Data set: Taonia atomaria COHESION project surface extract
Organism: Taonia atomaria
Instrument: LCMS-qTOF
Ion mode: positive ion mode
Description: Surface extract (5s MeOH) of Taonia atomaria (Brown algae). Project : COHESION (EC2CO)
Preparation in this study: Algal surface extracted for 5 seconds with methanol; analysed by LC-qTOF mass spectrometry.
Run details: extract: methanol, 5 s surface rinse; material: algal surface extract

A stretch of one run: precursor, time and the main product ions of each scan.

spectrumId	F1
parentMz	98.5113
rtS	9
Mass	rel_int
97.008	1000
60.045	199
55.030	43
//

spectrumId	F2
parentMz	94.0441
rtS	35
Mass	rel_int
80.035	1000
71.029	574
58.998	208
81.033	163
77.008	125
89.040	99
72.028	89
82.014	84
62.024	64
69.027	41
83.038	40
78.009	18
92.044	16
84.011	13
56.965	11
//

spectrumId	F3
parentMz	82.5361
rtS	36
Mass	rel_int
80.035	1000
71.030	249
58.999	53
77.009	47
59.998	19
//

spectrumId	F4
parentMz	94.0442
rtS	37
Mass	rel_int
80.035	1000
71.029	427
77.008	375
58.998	372
89.040	358
81.033	186
92.044	62
78.009	50
87.043	49
94.045	46
82.014	30
59.999	25
56.965	19
//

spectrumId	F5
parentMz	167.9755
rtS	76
Mass	rel_int
149.023	1000
121.028	198
120.081	135
150.027	114
116.966	98
139.982	60
80.945	49
144.960	47
146.029	37
130.982	35
134.976	29
103.054	28
98.956	27
65.039	25
93.033	23
128.019	22
123.013	20
110.009	20
138.991	18
118.035	17
126.951	16
146.962	16
154.970	15
90.903	15
108.940	14
115.970	14
128.950	14
114.971	14
//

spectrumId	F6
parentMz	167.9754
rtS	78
Mass	rel_int
149.023	1000
121.028	196
116.966	134
150.027	116
80.945	67
139.982	43
144.961	43
98.956	42
120.081	38
146.030	34
93.034	32
118.035	30
123.014	27
146.961	26
65.039	22
110.008	21
126.951	21
130.981	20
128.950	20
138.992	20
134.977	19
128.019	18
90.903	16
121.972	16
132.004	15
115.970	15
122.031	14
154.968	12
//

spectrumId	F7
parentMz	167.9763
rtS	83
Mass	rel_int
149.023	1000
121.028	196
116.966	174
150.027	104
80.945	65
139.983	61
144.961	57
93.034	38
146.961	38
98.956	36
65.039	31
146.030	27
110.008	27
130.982	26
134.976	24
122.019	24
167.976	23
128.950	19
84.960	18
154.968	17
123.014	17
90.902	16
97.009	16
126.962	16
114.970	15
151.028	13
140.982	13
108.940	13
//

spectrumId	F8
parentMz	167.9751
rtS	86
Mass	rel_int
149.023	1000
121.028	187
116.966	148
80.945	81
150.026	72
139.982	70
144.961	57
146.962	39
154.968	35
146.030	33
98.955	33
93.033	29
130.982	27
128.951	26
84.959	24
110.009	23
126.950	23
65.039	22
111.044	19
123.013	18
118.035	17
138.990	17
128.019	17
134.977	16
149.940	14
121.972	14
114.971	13
122.032	13
//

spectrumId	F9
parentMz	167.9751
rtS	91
Mass	rel_int
149.023	1000
121.028	186
116.966	184
150.027	109
139.982	82
80.945	80
144.961	73
146.029	36
98.956	35
154.969	33
93.033	32
65.038	27
146.961	25
110.008	25
130.982	24
122.032	24
167.977	23
128.950	22
136.946	22
126.950	20
94.961	16
138.990	16
134.976	15
118.035	14
123.014	14
131.952	13
108.939	12
97.008	12
//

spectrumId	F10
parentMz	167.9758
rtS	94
Mass	rel_int
149.023	1000
121.028	195
116.966	167
150.026	116
144.961	80
80.945	77
139.981	68
146.029	48
98.956	47
154.969	39
126.951	30
114.970	27
128.951	24
134.976	24
93.033	23
110.008	20
146.960	20
167.976	19
65.039	17
123.013	17
131.929	17
118.034	16
122.019	14
97.008	14
130.982	14
108.940	13
138.988	13
128.019	13
//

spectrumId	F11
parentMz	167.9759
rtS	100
Mass	rel_int
149.023	1000
121.028	194
116.966	160
150.027	121
80.945	96
144.961	80
139.982	71
146.029	48
98.956	43
167.977	36
146.962	35
93.034	28
65.039	27
128.950	27
126.950	26
154.969	25
138.991	21
97.008	20
122.031	20
134.977	20
110.009	19
118.034	18
130.983	18
123.013	17
108.939	14
84.960	14
136.946	13
118.964	13
//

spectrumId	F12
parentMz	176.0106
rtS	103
Mass	rel_int
125.003	1000
97.008	623
106.992	587
116.976	406
148.018	125
78.997	101
143.013	83
152.997	65
146.030	56
176.014	49
130.008	47
134.988	45
123.014	37
131.974	33
88.981	30
128.951	30
120.024	28
55.934	28
118.034	27
126.970	20
63.002	20
139.018	17
130.982	16
113.964	16
158.002	14
149.985	13
154.962	12
99.001	12
//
